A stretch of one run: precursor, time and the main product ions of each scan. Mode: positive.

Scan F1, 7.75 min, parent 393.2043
393.2091, 1.000
238.0291, 0.066
365.1348, 0.062
325.1471, 0.057
377.0238, 0.054
345.8517, 0.052
274.9820, 0.051
317.7711, 0.051
167.0289, 0.046
174.1881, 0.044
208.0510, 0.044
352.7070, 0.043
352.8790, 0.042
260.8188, 0.041
349.0683, 0.040
237.0751, 0.039
245.0289, 0.039
292.0720, 0.039

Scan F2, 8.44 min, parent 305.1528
281.9099, 1.000
181.0554, 0.913
201.0120, 0.782
303.0478, 0.768
227.8895, 0.725
152.0547, 0.681
186.0764, 0.638
246.8830, 0.638
283.9823, 0.638
225.1306, 0.623
286.9146, 0.623
103.9142, 0.609
167.0032, 0.609
263.9105, 0.565
283.1946, 0.551
158.9692, 0.536
131.9454, 0.522
238.7329, 0.522

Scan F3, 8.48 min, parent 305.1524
305.1559, 1.000
245.9004, 0.111
189.0528, 0.066
234.8950, 0.066
205.0874, 0.063
280.0948, 0.063
218.9411, 0.060
289.1472, 0.060
95.0875, 0.059
281.9162, 0.058
208.8815, 0.057
236.8544, 0.057
238.9204, 0.057
198.7944, 0.055
257.0555, 0.055
303.1932, 0.055
172.8614, 0.054
208.0050, 0.054

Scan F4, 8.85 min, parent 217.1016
217.1033, 1.000
100.9291, 0.089
111.0422, 0.083
119.0769, 0.082
178.9084, 0.080
134.1077, 0.076
113.0902, 0.073
156.9704, 0.067
107.1384, 0.064
97.9422, 0.063
73.0688, 0.057
185.0351, 0.056
101.9012, 0.053
163.1723, 0.053
105.8997, 0.052
186.9895, 0.050

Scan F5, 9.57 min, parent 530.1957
530.2008, 1.000
191.0682, 0.118
174.0272, 0.082
207.0612, 0.082
161.0582, 0.071
175.0373, 0.071
235.0595, 0.071
203.0309, 0.065
192.0730, 0.060
131.0462, 0.050
355.3811, 0.050
392.9091, 0.048
511.6253, 0.048
76.0800, 0.047
129.8324, 0.047
102.0561, 0.046
163.0352, 0.046
251.0820, 0.046

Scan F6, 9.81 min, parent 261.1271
261.1303, 1.000
138.0899, 0.061
251.8520, 0.059
227.0279, 0.058
174.1487, 0.055
225.1545, 0.054
237.0261, 0.054
203.0999, 0.053
147.9788, 0.051
188.9544, 0.051
143.9989, 0.048
229.1411, 0.046
248.2296, 0.046
140.1086, 0.045
220.8715, 0.044
219.8965, 0.040
230.8949, 0.040
259.0859, 0.040

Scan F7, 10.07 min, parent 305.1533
305.1566, 1.000
246.9454, 0.098
219.1886, 0.093
167.0442, 0.090
195.1603, 0.088
243.8983, 0.088
201.9951, 0.087
205.9348, 0.087
259.1356, 0.077
262.8554, 0.077
275.1667, 0.077
165.0513, 0.075
246.8891, 0.073
243.9364, 0.068
281.9105, 0.067
169.8962, 0.065
254.7249, 0.063
263.9103, 0.062

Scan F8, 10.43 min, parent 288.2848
288.2867, 1.000
106.0870, 0.081
150.0487, 0.053
284.1027, 0.053
227.2587, 0.051
195.1379, 0.050
286.2727, 0.050
240.8716, 0.049
270.9240, 0.049
190.1709, 0.048
217.0925, 0.048
241.9663, 0.048
270.2650, 0.048
271.1337, 0.048
154.2022, 0.047
246.1109, 0.047
190.0748, 0.046
249.1835, 0.046

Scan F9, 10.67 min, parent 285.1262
285.1288, 1.000
283.2079, 0.165
183.0559, 0.153
265.8896, 0.150
280.7513, 0.150
185.0406, 0.146
270.2726, 0.146
262.9412, 0.143
106.0866, 0.140
213.0727, 0.140
149.1262, 0.137
70.0201, 0.131
270.1189, 0.131
193.7753, 0.128
283.2648, 0.125
143.1022, 0.122
216.9460, 0.122
236.8575, 0.122

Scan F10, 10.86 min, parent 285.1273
285.1291, 1.000
283.1135, 0.334
211.0563, 0.076
213.0688, 0.068
283.1900, 0.041
246.9612, 0.036
208.9016, 0.033
230.0065, 0.032
272.8573, 0.031
241.0356, 0.031
142.1373, 0.029
219.8964, 0.029
276.8333, 0.028
83.9540, 0.027
169.9248, 0.027
163.1368, 0.026
269.9322, 0.026
160.1130, 0.025

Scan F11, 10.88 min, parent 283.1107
283.1142, 1.000
211.0548, 0.316
281.1006, 0.176
213.0695, 0.120
168.9247, 0.076
177.1159, 0.075
187.9979, 0.075
216.9281, 0.074
231.9453, 0.071
210.7871, 0.068
221.1317, 0.066
134.0872, 0.065
142.0352, 0.065
220.8654, 0.063
189.0610, 0.062
241.0416, 0.062
225.2230, 0.061
244.1198, 0.059

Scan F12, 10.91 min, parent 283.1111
283.1132, 1.000
211.0558, 0.162
281.0947, 0.093
207.1734, 0.058
175.8996, 0.056
116.0622, 0.053
209.9068, 0.047
269.1646, 0.045
177.8850, 0.044
173.1388, 0.043
223.8988, 0.043
113.9151, 0.041
242.1616, 0.041
144.9199, 0.040
231.9272, 0.040
119.0856, 0.039
195.9173, 0.038
251.0503, 0.038

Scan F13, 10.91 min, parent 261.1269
261.1297, 1.000
216.9490, 0.060
247.1175, 0.052
245.8801, 0.050
227.0548, 0.048
153.1315, 0.044
145.0157, 0.040
157.0452, 0.040
194.9046, 0.040
189.8583, 0.039
235.8630, 0.039

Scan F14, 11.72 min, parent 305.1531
305.1564, 1.000
256.2654, 0.078
163.9385, 0.055
261.9836, 0.050
138.8651, 0.048
191.0118, 0.048
191.0793, 0.048
215.0418, 0.048
272.1016, 0.046
157.8094, 0.044
264.9039, 0.044
294.9566, 0.041
285.1270, 0.040
172.0406, 0.040
231.0793, 0.040
286.9133, 0.040
198.2000, 0.039
274.0787, 0.039

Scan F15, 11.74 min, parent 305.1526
305.1560, 1.000
256.2580, 0.071
263.9079, 0.051
128.0737, 0.045
286.9849, 0.041
204.1875, 0.040
265.0883, 0.039
220.9540, 0.038
281.8761, 0.038
281.9195, 0.038
225.7938, 0.037
173.0758, 0.036
190.8714, 0.035
263.8357, 0.035
283.0736, 0.035
119.9254, 0.035
228.2258, 0.035
219.0970, 0.034

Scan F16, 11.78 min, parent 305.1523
256.2596, 1.000
122.0820, 0.299
222.8577, 0.230
280.8714, 0.206
208.8979, 0.196
230.0608, 0.171
303.1712, 0.165
287.8524, 0.159
142.0067, 0.153
235.0811, 0.153
263.9014, 0.153
257.9050, 0.146
73.0535, 0.140
163.1265, 0.140
213.2069, 0.140
121.9699, 0.137
151.0818, 0.137
172.1868, 0.137

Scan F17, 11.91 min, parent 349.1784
255.3067, 1.000
298.0756, 0.983
328.1328, 0.983
324.3689, 0.948
121.0223, 0.931
202.9780, 0.914
260.8606, 0.879
134.0618, 0.862
250.1830, 0.862
258.8682, 0.862
131.0849, 0.845
346.3340, 0.828
110.9752, 0.810
156.9954, 0.810
192.1773, 0.810
280.8750, 0.793
289.0391, 0.776
133.0658, 0.741

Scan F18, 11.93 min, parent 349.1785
349.1807, 1.000
250.1817, 0.121
347.1335, 0.102
167.0803, 0.092
319.0709, 0.092
320.1633, 0.092
331.1718, 0.081
119.0813, 0.075
323.0080, 0.070
333.8284, 0.070
345.0156, 0.070
347.3189, 0.070
283.1184, 0.069
290.1125, 0.069
329.2007, 0.069
188.1508, 0.067
251.1874, 0.066
313.7886, 0.066

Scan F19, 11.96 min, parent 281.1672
171.0642, 1.000
279.0885, 0.597
279.1931, 0.573
135.0591, 0.460
240.1680, 0.444
172.0537, 0.436
145.0158, 0.419
212.1360, 0.419
191.1027, 0.411
279.1537, 0.411
79.0988, 0.403
133.0920, 0.403
167.9173, 0.395
190.9321, 0.387
236.9433, 0.387
171.2193, 0.379
196.9076, 0.371
165.8887, 0.363

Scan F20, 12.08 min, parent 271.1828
158.9613, 1.000
187.9629, 0.408
160.9152, 0.400
269.1781, 0.392
79.9402, 0.376
143.0120, 0.368
259.1312, 0.368
195.9567, 0.360
135.9444, 0.352
221.9350, 0.352
245.1944, 0.352
177.9676, 0.336
245.9180, 0.328
253.2061, 0.328
194.8938, 0.320
207.9509, 0.312
267.2126, 0.288
268.1244, 0.288

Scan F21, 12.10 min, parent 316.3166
316.3213, 1.000
106.0867, 0.142
66.0979, 0.092
177.9171, 0.085
113.0607, 0.082
219.1447, 0.072
125.0936, 0.068
226.1832, 0.067
214.1207, 0.065
251.7764, 0.065
273.1436, 0.065
297.1819, 0.064
214.9341, 0.062
314.3058, 0.062
269.1355, 0.061
273.9013, 0.059
302.7293, 0.059
181.1305, 0.058

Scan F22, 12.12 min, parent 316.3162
276.8698, 1.000
121.0989, 0.917
275.1636, 0.917
102.0882, 0.900
253.9283, 0.900
155.1033, 0.883
171.0970, 0.866
313.9050, 0.866
314.2613, 0.866
253.2437, 0.850
254.8744, 0.833
201.8991, 0.816
255.2272, 0.816
263.0446, 0.816
266.9098, 0.800
180.1368, 0.783
294.0926, 0.750
200.8540, 0.733

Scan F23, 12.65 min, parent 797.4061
797.4173, 1.000
455.3019, 0.291
237.2182, 0.253
311.2543, 0.249
163.0565, 0.176
437.2808, 0.139
103.0456, 0.132
312.2581, 0.126
260.0832, 0.115
285.2313, 0.115
642.0096, 0.115
773.6223, 0.115
736.6090, 0.112
97.0284, 0.108
381.2674, 0.108
778.4404, 0.104
172.0616, 0.101
201.0766, 0.101

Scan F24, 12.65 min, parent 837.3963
837.4062, 1.000
347.1039, 0.075
675.3441, 0.075
675.4459, 0.070
353.2719, 0.063
835.8304, 0.063
410.8145, 0.061
263.2189, 0.060
343.0664, 0.058
434.2509, 0.058
481.1249, 0.058
471.2658, 0.057
335.2617, 0.056
701.7942, 0.056
278.8936, 0.054
676.3391, 0.054
564.9861, 0.053
552.6801, 0.051

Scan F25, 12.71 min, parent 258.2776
258.2792, 1.000
256.3000, 0.963
251.3154, 0.307
181.0983, 0.297
187.8644, 0.276
219.9320, 0.266
177.1055, 0.255
155.0662, 0.229
148.9951, 0.224
199.1905, 0.214
97.0775, 0.208
171.1179, 0.208
217.8560, 0.208
192.1029, 0.203
149.0947, 0.193
149.1458, 0.193
225.8630, 0.193
195.9035, 0.188

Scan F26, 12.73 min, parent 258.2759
258.2752, 1.000
256.2987, 0.575
225.8747, 0.219
207.8701, 0.216
188.0962, 0.167
142.1728, 0.158
199.1566, 0.155
239.1666, 0.149
246.9267, 0.137
116.8827, 0.119
206.9042, 0.119
217.0252, 0.119
169.9144, 0.109
208.2261, 0.106

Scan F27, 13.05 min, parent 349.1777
349.1822, 1.000
196.1544, 0.081
318.3038, 0.079
253.1932, 0.073
306.1465, 0.069
167.8841, 0.066
347.1888, 0.066
215.1471, 0.065
316.3821, 0.061
347.2420, 0.061
334.2180, 0.059
330.2527, 0.058
158.9643, 0.057
311.2392, 0.057
347.0671, 0.055
347.3230, 0.054
291.2292, 0.053
171.0164, 0.050

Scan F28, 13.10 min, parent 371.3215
268.2614, 1.000
371.3262, 0.156
211.2105, 0.119
269.2653, 0.108
224.9694, 0.101
268.1013, 0.087
358.6717, 0.086
193.1885, 0.081
264.0722, 0.079
175.0639, 0.077
178.0789, 0.077
133.0796, 0.071
261.1211, 0.071
369.0704, 0.071
205.9806, 0.067
305.2172, 0.064
270.2700, 0.062
208.0425, 0.061

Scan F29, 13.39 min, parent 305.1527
305.1572, 1.000
249.1784, 0.160
255.1449, 0.037
225.9111, 0.031
154.1260, 0.030
192.8431, 0.028
73.0808, 0.026
144.0015, 0.026
263.9012, 0.026
227.0493, 0.025
236.0408, 0.025
234.1122, 0.025
293.0291, 0.025
165.9095, 0.024
201.0236, 0.024
271.3180, 0.024
272.9860, 0.024
235.9124, 0.024

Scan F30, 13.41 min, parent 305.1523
305.1569, 1.000
249.1801, 0.126
190.8675, 0.035
281.8500, 0.034
276.3239, 0.027
180.8413, 0.027
258.9996, 0.026
293.8710, 0.026
236.8792, 0.024
259.0445, 0.024
280.2317, 0.023
292.0212, 0.023
201.8822, 0.022
147.9886, 0.022
288.1162, 0.022
141.1331, 0.021
239.1022, 0.020
273.0779, 0.020

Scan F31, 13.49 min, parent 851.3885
437.1918, 1.000
438.1949, 0.267
439.1934, 0.105

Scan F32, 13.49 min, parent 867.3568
453.1643, 1.000
454.1667, 0.417
455.1684, 0.106
437.2020, 0.068
456.1845, 0.059
295.8255, 0.045
456.1581, 0.044
411.0122, 0.040
438.1820, 0.037
453.0562, 0.037
452.2910, 0.036
139.8872, 0.035
437.1740, 0.035
453.0985, 0.035
527.8003, 0.035
249.0329, 0.034
405.9958, 0.033
454.1074, 0.033

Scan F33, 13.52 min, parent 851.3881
437.1920, 1.000
438.1950, 0.267
439.1975, 0.103

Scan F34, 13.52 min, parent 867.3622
453.1660, 1.000
454.1689, 0.264
455.1704, 0.149
456.1701, 0.063
456.2092, 0.038
411.8963, 0.033

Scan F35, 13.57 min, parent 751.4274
337.2345, 1.000
437.1913, 0.278
338.2365, 0.238
438.1898, 0.077
339.2407, 0.054
337.1060, 0.047

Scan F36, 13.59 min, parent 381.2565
381.2610, 1.000
171.0609, 0.341
98.9929, 0.100
230.9371, 0.090
107.8586, 0.073
174.8585, 0.072
281.2185, 0.070
350.0804, 0.070
224.9006, 0.067
287.7984, 0.064
338.8326, 0.064
112.8681, 0.063
229.0175, 0.061
248.0633, 0.060
301.1761, 0.060
193.0943, 0.058
342.1821, 0.057
128.9877, 0.055

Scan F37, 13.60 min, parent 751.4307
337.2344, 1.000
437.1899, 0.241
338.2377, 0.200
438.1907, 0.097
340.2409, 0.065
247.9160, 0.064
339.2308, 0.059
68.8889, 0.058
411.2341, 0.054
81.0490, 0.053
436.4934, 0.053
492.8474, 0.053
315.1933, 0.052
707.0819, 0.052
226.8989, 0.050
115.0331, 0.049
377.1860, 0.047
194.0497, 0.046

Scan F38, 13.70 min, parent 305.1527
305.1555, 1.000
303.1316, 0.539
150.0532, 0.102
151.0634, 0.063
95.0506, 0.062
287.2211, 0.055
73.8808, 0.052
166.0838, 0.052
251.8202, 0.051
136.0299, 0.050
303.3490, 0.049
124.0759, 0.048
125.0601, 0.048
237.1515, 0.047
267.9087, 0.045
124.0315, 0.044
267.8664, 0.044
214.0592, 0.043

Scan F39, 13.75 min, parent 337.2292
337.2337, 1.000
335.2132, 0.188
335.2664, 0.106
120.0563, 0.067
250.9305, 0.063
209.0714, 0.062
263.1931, 0.062
316.1517, 0.061
320.7797, 0.061
325.7000, 0.058
197.0025, 0.057
226.0393, 0.056
277.0784, 0.054
299.0832, 0.054
248.8947, 0.052
241.2024, 0.051
197.8079, 0.050
119.0835, 0.049

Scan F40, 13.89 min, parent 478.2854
337.2730, 1.000
338.2777, 0.310
461.4329, 0.100
111.0801, 0.086
357.9673, 0.085
148.9902, 0.082
151.0697, 0.079
135.1078, 0.077
335.2524, 0.077
429.7875, 0.077
165.1206, 0.072
261.2015, 0.072
338.2360, 0.072
337.2155, 0.070
356.6843, 0.069
205.1987, 0.067
267.1766, 0.067
299.1281, 0.066

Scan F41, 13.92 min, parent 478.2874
337.2722, 1.000
338.2697, 0.287
476.2774, 0.177
335.2608, 0.146
121.1031, 0.116
461.4262, 0.105
421.3658, 0.080
478.2900, 0.075
353.0731, 0.067
93.0682, 0.066
124.0160, 0.066
336.2617, 0.066
110.0440, 0.065
460.4188, 0.064
416.2092, 0.062
307.2683, 0.059
225.1385, 0.058
306.2191, 0.058

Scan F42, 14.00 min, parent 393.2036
393.2069, 1.000
371.3146, 0.135
268.1845, 0.113
239.1576, 0.111
182.9431, 0.104
257.2760, 0.100
383.0848, 0.100
49.0481, 0.091
152.0229, 0.089
321.9324, 0.086
274.0028, 0.082
390.3019, 0.082
159.1149, 0.080
355.1636, 0.080
382.6914, 0.078
391.2403, 0.053

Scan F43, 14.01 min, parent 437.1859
437.1912, 1.000
421.3592, 0.217
383.2996, 0.120
374.1694, 0.100
323.1726, 0.092
276.1913, 0.086
413.0485, 0.082
419.3543, 0.079
394.8367, 0.078
421.3000, 0.078
359.2260, 0.076
393.2366, 0.074
393.1418, 0.073
263.2093, 0.071
284.8247, 0.071
422.3582, 0.068
357.3430, 0.067
435.2564, 0.067

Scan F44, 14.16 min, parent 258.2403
258.2407, 1.000
240.2292, 0.987
184.8756, 0.394
107.9207, 0.369
154.9423, 0.369
242.2113, 0.363
156.9830, 0.312
199.8511, 0.312
255.9432, 0.312
95.0817, 0.300
145.0997, 0.300
117.0873, 0.294
140.0827, 0.288
213.8353, 0.288
133.0842, 0.275
183.1692, 0.275
256.2951, 0.275
245.8833, 0.269

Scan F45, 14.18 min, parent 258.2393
258.2413, 1.000
240.2307, 0.718
241.2200, 0.182
195.9091, 0.160
160.0401, 0.151
152.0229, 0.148
57.0338, 0.142
220.8509, 0.140
109.0983, 0.137
240.1589, 0.137
198.0909, 0.125
238.9298, 0.125
183.1712, 0.122
233.8988, 0.122
256.3068, 0.122
162.9005, 0.120
239.1390, 0.117
113.0882, 0.108

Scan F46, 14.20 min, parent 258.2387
258.2412, 1.000
240.2330, 0.790
225.8839, 0.155
138.8206, 0.137
241.2269, 0.137
217.8736, 0.134
167.9202, 0.131
256.2172, 0.131
104.9659, 0.122
184.1781, 0.122
196.9720, 0.122
87.9431, 0.119
123.1091, 0.115
44.9488, 0.112
232.1761, 0.112
241.2144, 0.112
92.9205, 0.106
227.1360, 0.106

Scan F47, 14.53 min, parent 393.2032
109.0963, 1.000
251.0379, 0.915
377.2134, 0.915
147.0713, 0.864
199.1063, 0.864
269.1792, 0.847
230.0339, 0.831
350.8147, 0.831
362.1822, 0.814
391.2501, 0.814
268.1729, 0.780
135.1194, 0.763
97.0991, 0.746
336.2076, 0.712
379.0363, 0.712
357.2566, 0.695
390.9942, 0.695
129.0512, 0.678

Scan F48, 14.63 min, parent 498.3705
498.3767, 1.000
496.3600, 0.673
236.1474, 0.419
478.3584, 0.072
226.9478, 0.070
218.1406, 0.061
237.1509, 0.060
184.0726, 0.057
238.1499, 0.053
480.3676, 0.051
208.0823, 0.045
428.3520, 0.039
105.0513, 0.038
291.3340, 0.038
349.1161, 0.038
435.8113, 0.038
495.3719, 0.038
436.3974, 0.037

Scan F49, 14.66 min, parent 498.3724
498.3782, 1.000
236.1484, 0.347
496.3603, 0.170
480.3669, 0.107
237.1530, 0.092
184.0729, 0.053
481.3648, 0.047
144.1039, 0.033
281.0116, 0.025
479.3368, 0.024
175.1455, 0.024
429.1974, 0.024
93.0625, 0.022
183.1206, 0.022
191.1550, 0.022
344.3727, 0.022
273.2552, 0.021
180.1058, 0.021

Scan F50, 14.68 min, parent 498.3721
498.3777, 1.000
236.1484, 0.358
496.3629, 0.124
480.3633, 0.057
237.1527, 0.057
218.1382, 0.026
184.0678, 0.024
144.0990, 0.023
454.5534, 0.021
481.3746, 0.021
327.2808, 0.020
221.1988, 0.019
238.1522, 0.019
124.9934, 0.018
167.1911, 0.018
243.1416, 0.018
338.1227, 0.018
265.1538, 0.018

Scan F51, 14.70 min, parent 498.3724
498.3779, 1.000
236.1473, 0.325
496.3647, 0.197
237.1534, 0.063
184.0710, 0.051
481.3738, 0.048
162.1061, 0.040
144.0985, 0.033
331.8316, 0.028
233.9140, 0.027
332.8076, 0.026
133.0796, 0.024
84.0398, 0.023
207.1707, 0.023
232.0244, 0.022
54.0130, 0.022
137.1350, 0.022
392.1403, 0.022

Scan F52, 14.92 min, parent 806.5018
806.5115, 1.000
327.2861, 0.060
242.9274, 0.057
558.0534, 0.057
622.9844, 0.056
184.8918, 0.055
710.7867, 0.055
658.7957, 0.053
488.5402, 0.051
190.1410, 0.048
778.5161, 0.048
780.5024, 0.048
657.2946, 0.046
457.0857, 0.045
325.0970, 0.041
698.2505, 0.041
727.1650, 0.041
804.5388, 0.038

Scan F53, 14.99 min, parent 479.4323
321.3214, 1.000
461.4256, 0.967
421.3590, 0.838
339.2852, 0.566
462.4291, 0.300
409.1304, 0.295
460.9109, 0.290
465.0307, 0.271
437.3135, 0.262
277.1748, 0.257
339.9844, 0.257
455.1137, 0.252
351.6541, 0.248
375.3064, 0.248
422.3597, 0.238
477.4229, 0.238
275.9369, 0.233
366.8600, 0.233

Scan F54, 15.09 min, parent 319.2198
319.2233, 1.000
301.2173, 0.116
302.2122, 0.058
316.3006, 0.039
126.0526, 0.038
277.2079, 0.037
140.8234, 0.037
165.0567, 0.037
198.8002, 0.037
171.0971, 0.034
193.1277, 0.034
273.0120, 0.034
149.0972, 0.034
317.2074, 0.034
147.0362, 0.032
261.7165, 0.032
317.1254, 0.032
252.8723, 0.032

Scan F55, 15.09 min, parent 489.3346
489.3383, 1.000
311.2906, 0.110
233.1749, 0.103
318.9397, 0.097
227.1690, 0.095
349.2730, 0.092
474.7074, 0.088
474.3302, 0.086
258.9035, 0.084
245.1381, 0.082
316.1272, 0.082
375.0287, 0.082
398.2811, 0.082
410.7584, 0.082
487.3929, 0.082
375.3872, 0.080
259.2399, 0.077
376.0045, 0.077

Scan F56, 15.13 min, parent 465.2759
463.2840, 1.000
177.1217, 0.816
224.0543, 0.658
462.9220, 0.658
406.0570, 0.645
402.2159, 0.632
406.3499, 0.618
184.0569, 0.605
243.0954, 0.605
327.3061, 0.605
226.9475, 0.592
305.2283, 0.592
336.1898, 0.592
341.0316, 0.592
401.4897, 0.592
448.3544, 0.592
258.1806, 0.579
422.2296, 0.579

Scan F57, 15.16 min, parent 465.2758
465.2817, 1.000
429.0908, 0.046
463.3567, 0.041
393.8648, 0.039
347.1562, 0.036
239.1331, 0.034
304.7657, 0.034
402.6627, 0.032
103.8616, 0.030
442.3225, 0.030
419.0003, 0.030
300.0585, 0.029
312.7498, 0.029
226.0516, 0.029
227.1812, 0.029
240.2331, 0.029
295.0631, 0.029
97.0658, 0.028

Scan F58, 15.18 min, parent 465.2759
448.7206, 1.000
463.2513, 0.946
325.3198, 0.893
237.0325, 0.821
397.0232, 0.821
449.4799, 0.804
337.2047, 0.786
376.0819, 0.786
180.0099, 0.768
399.8320, 0.768
462.2323, 0.768
444.3214, 0.714
365.2151, 0.697
398.2337, 0.697
449.3069, 0.697
198.0518, 0.661
130.8937, 0.643
240.2146, 0.643

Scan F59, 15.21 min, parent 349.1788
349.1823, 1.000
257.1898, 0.067
323.8924, 0.066
340.1531, 0.064
240.1096, 0.059
287.8391, 0.058
151.0331, 0.054
149.1312, 0.051
253.0475, 0.051
266.8221, 0.051
333.2870, 0.051
198.9883, 0.046
165.8760, 0.045
347.2227, 0.043
81.0741, 0.042
129.8755, 0.042
329.2154, 0.042
237.8051, 0.040

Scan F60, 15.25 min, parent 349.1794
349.1814, 1.000
347.2039, 0.071
158.9744, 0.048
149.0244, 0.044
281.1988, 0.038
261.1213, 0.036
233.0656, 0.034
215.1413, 0.033
100.0195, 0.033
275.3389, 0.033
276.8800, 0.033
180.1114, 0.031
304.8525, 0.031
347.1562, 0.031
138.0478, 0.030
170.9332, 0.030
283.8853, 0.030
330.9803, 0.030

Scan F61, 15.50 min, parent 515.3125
515.3195, 1.000
283.9392, 0.076
173.0775, 0.075
165.0493, 0.063
174.1280, 0.063
304.2414, 0.063
232.1764, 0.061
259.0447, 0.061
415.3095, 0.057
199.0335, 0.056
118.1192, 0.055
217.1019, 0.055
377.3376, 0.055
413.2758, 0.053
377.8090, 0.052
106.9924, 0.051
319.2956, 0.051
468.3634, 0.051

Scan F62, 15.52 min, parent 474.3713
474.3758, 1.000
236.1467, 0.635
457.3605, 0.079
144.1051, 0.078
237.1534, 0.073
457.3260, 0.066
239.2316, 0.064
427.3198, 0.063
204.1368, 0.062
244.1670, 0.059
161.0692, 0.049
453.5485, 0.049
313.0667, 0.048
206.2123, 0.047
103.0357, 0.046
165.0492, 0.046
238.1799, 0.046
464.2200, 0.046

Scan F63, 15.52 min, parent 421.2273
421.2331, 1.000
321.1430, 0.175
201.0264, 0.085
124.1116, 0.083
331.8971, 0.083
353.1899, 0.078
165.0594, 0.075
221.0523, 0.072
344.2291, 0.072
419.2626, 0.072
217.1869, 0.069
235.2006, 0.069
151.0332, 0.067
187.1233, 0.067
234.9991, 0.067
131.0691, 0.065
401.3139, 0.065
146.9760, 0.064

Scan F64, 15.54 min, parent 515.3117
515.3151, 1.000
257.8318, 0.133
173.0840, 0.114
237.0937, 0.094
403.2378, 0.094
154.0764, 0.092
175.0851, 0.091
513.4077, 0.091
203.0518, 0.089
69.0328, 0.079
263.1546, 0.079
422.2862, 0.079
511.3734, 0.079
473.2689, 0.077
332.9630, 0.075
420.3538, 0.075
205.0448, 0.073
259.1310, 0.073

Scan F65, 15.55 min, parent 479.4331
479.4370, 1.000
461.4239, 0.460
462.4350, 0.326
321.3228, 0.324
421.3557, 0.136
477.3271, 0.136
171.0164, 0.101
423.3652, 0.095
377.7123, 0.090
443.3484, 0.087
448.1810, 0.084
202.1029, 0.083
225.1411, 0.081
314.2862, 0.081
322.3195, 0.075
388.3501, 0.075
319.3095, 0.069
464.8460, 0.067

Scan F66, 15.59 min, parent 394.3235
394.3288, 1.000
392.3149, 0.149
191.1110, 0.075
172.9871, 0.065
194.0941, 0.059
189.1268, 0.056
389.2958, 0.054
391.4311, 0.053
223.9943, 0.050
226.9620, 0.050
357.3423, 0.050
152.1456, 0.049
291.2936, 0.049
289.2523, 0.048
239.2313, 0.047
247.0770, 0.047
268.1785, 0.047
331.0560, 0.047

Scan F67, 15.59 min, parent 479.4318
321.3242, 1.000
422.3573, 0.674
461.4266, 0.674
462.4231, 0.669
225.1463, 0.335
421.3608, 0.318
423.3861, 0.292
463.4337, 0.288
440.0813, 0.246
125.1081, 0.224
325.2082, 0.199
424.3691, 0.199
221.0816, 0.195
435.3509, 0.195
322.3281, 0.191
406.3611, 0.191
472.2430, 0.191
412.2804, 0.186

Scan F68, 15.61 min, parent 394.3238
394.3280, 1.000
392.3127, 0.213
392.1715, 0.069
370.8694, 0.065
211.1427, 0.064
194.9101, 0.063
235.8660, 0.061
139.9767, 0.060
257.0459, 0.059
392.3661, 0.059
331.2804, 0.053
370.0152, 0.053
284.8616, 0.051
163.1393, 0.050
105.0739, 0.049
172.1242, 0.049
331.3058, 0.048
229.1560, 0.046

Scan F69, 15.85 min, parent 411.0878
411.0920, 1.000
401.2098, 0.054
308.2499, 0.044
205.0704, 0.042
384.0981, 0.040
365.1425, 0.039
368.0922, 0.038
399.7560, 0.038
375.0786, 0.037
375.3215, 0.036
149.1357, 0.035
224.7844, 0.034
330.9981, 0.034
371.1495, 0.034
409.4926, 0.032
262.8446, 0.031
291.1272, 0.031
306.1359, 0.031

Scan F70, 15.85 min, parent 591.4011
591.4094, 1.000
149.8636, 0.066
291.1884, 0.066
353.0847, 0.061
509.7677, 0.061
333.9850, 0.059
386.1957, 0.058
166.0477, 0.057
297.2275, 0.057
589.3473, 0.057
536.3351, 0.054
344.2768, 0.050
337.2703, 0.049
398.0904, 0.049
588.5310, 0.049

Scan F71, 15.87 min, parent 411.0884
411.0914, 1.000
393.3275, 0.073
391.3524, 0.060
341.9836, 0.058
148.0588, 0.055
259.1629, 0.055
188.1673, 0.054
293.1991, 0.054
154.9473, 0.053
207.1821, 0.052
303.2281, 0.052
393.9593, 0.052
140.0733, 0.051
225.1098, 0.051
286.7157, 0.049
146.9637, 0.048
109.0962, 0.047
139.0036, 0.047

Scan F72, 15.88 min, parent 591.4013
591.4072, 1.000
499.7959, 0.097
567.4065, 0.097
173.0759, 0.093
588.5455, 0.089
208.0080, 0.087
226.9440, 0.087
235.1881, 0.085
288.9951, 0.083
501.2163, 0.083
435.3052, 0.081
589.3860, 0.081
337.2739, 0.077
383.8798, 0.077
510.3970, 0.077
476.2436, 0.075
507.8552, 0.075
495.3739, 0.073

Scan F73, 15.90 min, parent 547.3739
547.3781, 1.000
545.3514, 0.097
286.2439, 0.092
501.0912, 0.092
503.8349, 0.091
395.3073, 0.089
516.7247, 0.082
530.9554, 0.082
544.2968, 0.076
323.3943, 0.073
278.2292, 0.071
545.1329, 0.071
501.8444, 0.070
528.4771, 0.070
545.2724, 0.070
411.7266, 0.067
305.1475, 0.064
380.2420, 0.064

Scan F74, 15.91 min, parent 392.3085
390.2740, 1.000
380.7234, 0.912
227.0332, 0.867
253.0441, 0.867
288.1158, 0.823
225.0428, 0.764
226.0411, 0.706
300.0552, 0.706
367.1837, 0.661
151.0452, 0.632
390.1856, 0.632
180.1779, 0.617
210.0221, 0.617
292.0651, 0.617
221.9435, 0.603
298.0995, 0.588
389.9241, 0.559
173.1362, 0.544

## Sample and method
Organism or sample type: Peltigera hymenina (lichen)
Acquired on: maXis
Study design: Surface scrapes from 110 spots of a single Peltigera lichen piece were extracted and analysed by LC-MS/MS to map small molecules and assign them to the microbial producers. The runs are spatial samples of one specimen, with no treatment groups.
Extract: 50:50 acetonitrile/water
Material: lichen surface scrape
Method: UHPLC C18, Maxis Q-TOF, positive ESI
Dataset: Peltigera sp Lichen Average Surface Scrape
